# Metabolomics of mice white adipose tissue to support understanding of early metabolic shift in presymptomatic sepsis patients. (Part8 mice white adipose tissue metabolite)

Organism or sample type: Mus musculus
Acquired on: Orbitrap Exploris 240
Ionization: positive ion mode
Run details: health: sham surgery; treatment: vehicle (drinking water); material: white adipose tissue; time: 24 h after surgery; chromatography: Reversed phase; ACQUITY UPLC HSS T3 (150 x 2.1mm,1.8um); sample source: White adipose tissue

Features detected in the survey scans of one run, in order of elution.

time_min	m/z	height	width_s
1.13	185.960	1.8e5	2
1.13	109.028	1.6e5	3
1.13	98.984	1.4e5	4
1.13	253.008	1.0e5	3
1.13	84.081	7.1e4	7
1.13	217.082	7.1e4	3
1.13	127.039	6.9e4	5
1.13	173.021	6.6e4	3
1.14	134.045	5.9e5	3
1.14	133.061	5.4e5	3
1.14	170.092	4.5e5	3
1.14	108.011	3.6e5	3
1.14	161.128	2.0e5	3
1.14	163.978	1.6e5	3
1.14	116.034	1.5e5	3
1.14	87.055	1.3e5	3
1.14	191.139	1.2e5	3
1.14	107.930	1.2e5	4
1.14	74.024	1.1e5	3
1.14	420.015	9.8e4	2
1.14	368.893	7.3e4	5
1.14	252.144	6.8e4	10
1.14	157.074	6.8e4	3
1.14	273.019	6.3e4	3
1.15	346.912	8.1e5	3
1.15	206.055	8.1e5	3
1.15	86.096	3.7e5	3
1.15	109.076	3.5e5	3
1.15	251.037	3.5e5	3
1.15	348.909	2.6e5	3
1.15	196.968	2.3e5	3
1.15	273.969	2.3e5	2
1.15	80.049	2.2e5	9
1.15	185.071	1.8e5	4
1.15	312.932	1.6e5	3
1.15	125.000	1.5e5	3
1.15	222.029	1.2e5	3
1.15	398.033	1.1e5	3
1.15	127.021	8.2e4	3
1.15	331.070	8.1e4	3
1.16	110.027	5.2e5	3
1.16	216.063	2.9e5	3
1.16	175.144	2.4e5	3
1.16	362.009	1.3e5	2
1.16	92.016	1.1e5	3
1.16	114.066	8.3e4	14
1.16	283.998	7.5e4	3
1.16	198.053	7.5e4	3
1.17	198.043	1.2e5	3
1.18	73.969	2.8e5	5
1.18	101.071	2.8e5	3
1.18	148.074	7.8e4	3
1.19	169.058	9.3e4	3
1.19	326.108	8.4e4	3
1.20	74.060	3.7e5	4
1.20	102.091	3.2e5	4
1.20	132.066	2.2e5	3
1.21	346.998	4.2e5	3
1.21	296.066	3.6e5	3
1.21	348.006	3.3e5	3
1.21	357.027	3.0e5	3
1.21	102.055	3.0e5	5
1.21	76.076	2.9e5	3
1.21	192.123	2.6e5	3
1.21	116.071	2.6e5	5
1.21	118.943	1.9e5	12
1.21	125.001	1.8e5	3
1.21	358.035	1.8e5	3
1.21	134.961	1.2e5	7
1.21	158.092	9.3e4	3
1.21	263.074	8.8e4	3
1.21	176.116	6.8e4	3
1.22	198.097	6.9e5	3
1.22	170.092	4.2e5	3
1.22	180.087	4.0e5	3
1.22	140.143	3.0e5	3
1.22	135.081	2.9e5	3
1.22	106.086	2.8e5	3
1.22	383.116	2.0e5	3
1.22	219.027	1.5e5	4
1.22	149.064	1.5e5	3
1.22	163.060	1.3e5	3
1.22	229.049	1.2e5	3
1.22	247.059	1.1e5	3
1.22	145.050	1.0e5	5
1.22	198.124	9.4e4	3
1.22	247.985	9.3e4	4
1.22	107.086	7.9e4	3
1.22	308.900	6.6e4	15
1.22	152.086	6.5e4	3
1.22	127.039	6.4e4	8
1.24	104.071	4.1e5	2
1.24	280.995	7.2e4	5
1.25	160.097	1.9e5	3
1.26	83.022	7.6e4	3
1.26	210.968	7.3e4	3
1.27	148.114	2.9e5	3
1.27	90.091	9.6e4	5
1.27	122.027	8.5e4	3
1.27	227.114	7.3e4	3
1.28	221.186	2.8e5	2
1.28	121.954	8.8e4	14
1.28	146.938	6.5e4	13
1.29	150.112	1.5e5	3
1.29	119.959	1.5e5	5
1.29	505.830	1.2e5	5
1.29	119.084	1.2e5	3
1.29	140.068	6.4e4	3
1.30	73.969	3.7e5	22
1.30	159.076	2.5e5	3
1.30	80.049	2.5e5	5
1.30	176.103	2.2e5	3
1.31	241.130	2.3e5	3
1.31	210.097	9.1e4	3
1.31	233.063	8.7e4	5
1.32	168.087	4.6e5	3
1.32	164.128	2.3e5	3
1.32	150.076	1.6e5	3
1.32	118.061	1.5e5	3
1.32	133.050	1.3e5	3
1.32	132.066	6.6e4	4
1.33	204.087	3.7e5	3
1.33	114.091	3.1e5	5
1.33	186.076	1.7e5	3
1.33	244.079	1.4e5	3
1.33	263.889	1.1e5	8
1.33	462.825	9.8e4	5
1.33	126.055	9.0e4	3
1.33	132.102	9.0e4	11
1.33	138.055	7.3e4	3
1.33	168.066	6.7e4	3
1.35	113.000	5.4e5	3
1.35	187.037	4.8e5	3
1.35	151.096	6.8e4	16
1.37	104.071	2.9e5	5
1.37	80.049	2.6e5	7
1.37	292.904	2.2e5	5
1.37	87.044	2.0e5	3
1.38	193.151	4.3e5	3
1.38	271.094	2.6e5	3
1.38	113.060	2.1e5	186
1.38	118.943	2.0e5	17
1.38	255.232	1.1e5	11
1.38	72.961	9.2e4	21
1.39	68.130	2.4e5	3
1.39	66.116	2.0e5	3
1.39	66.115	1.8e5	3
1.39	68.129	1.6e5	4
1.39	168.044	1.4e5	3
1.40	102.091	6.7e5	3
1.40	85.028	4.7e5	4
1.40	163.110	3.9e5	3
1.40	159.946	1.2e5	7
1.41	88.076	3.4e5	10
1.41	203.086	3.2e5	6
1.43	247.042	2.1e5	3
1.44	76.076	6.2e5	2
1.44	145.134	7.9e4	219
1.46	252.144	1.1e5	3
1.46	72.081	8.8e4	23
1.47	204.087	6.0e5	3
1.47	186.076	3.2e5	4
1.47	244.079	2.0e5	3
1.47	222.097	1.7e5	3
1.47	162.076	1.3e5	3
1.47	168.066	1.1e5	6
1.47	126.055	6.3e4	7
1.49	189.135	1.6e5	3
1.49	120.066	1.0e5	3
1.51	138.055	3.7e5	4
1.51	173.042	3.5e5	3
1.51	168.087	1.7e5	3
1.51	150.076	9.7e4	3
1.51	191.103	7.6e4	2
1.52	176.128	1.1e5	3
1.52	189.039	7.1e4	7
1.52	242.087	6.6e4	13
1.53	129.066	1.7e5	3
1.53	187.058	1.7e5	4
1.54	80.049	3.8e5	7
1.54	489.115	3.2e5	2
1.54	345.078	2.4e5	2
1.54	177.956	1.9e5	42
1.54	154.059	1.0e5	3
1.54	72.937	8.7e4	168
1.54	136.048	8.4e4	3
1.54	252.897	8.1e4	11
1.54	90.948	6.5e4	24
1.55	162.956	5.8e5	3
1.55	133.074	5.4e5	3
1.55	144.102	3.5e5	3
1.55	100.076	3.4e5	3
1.55	87.044	2.7e5	3
1.55	172.992	2.4e5	25
1.55	163.940	2.3e5	3
1.55	119.959	1.9e5	27
1.55	134.961	1.6e5	20
1.55	184.073	1.1e5	16
1.55	83.060	9.4e4	6
1.55	146.937	8.9e4	11
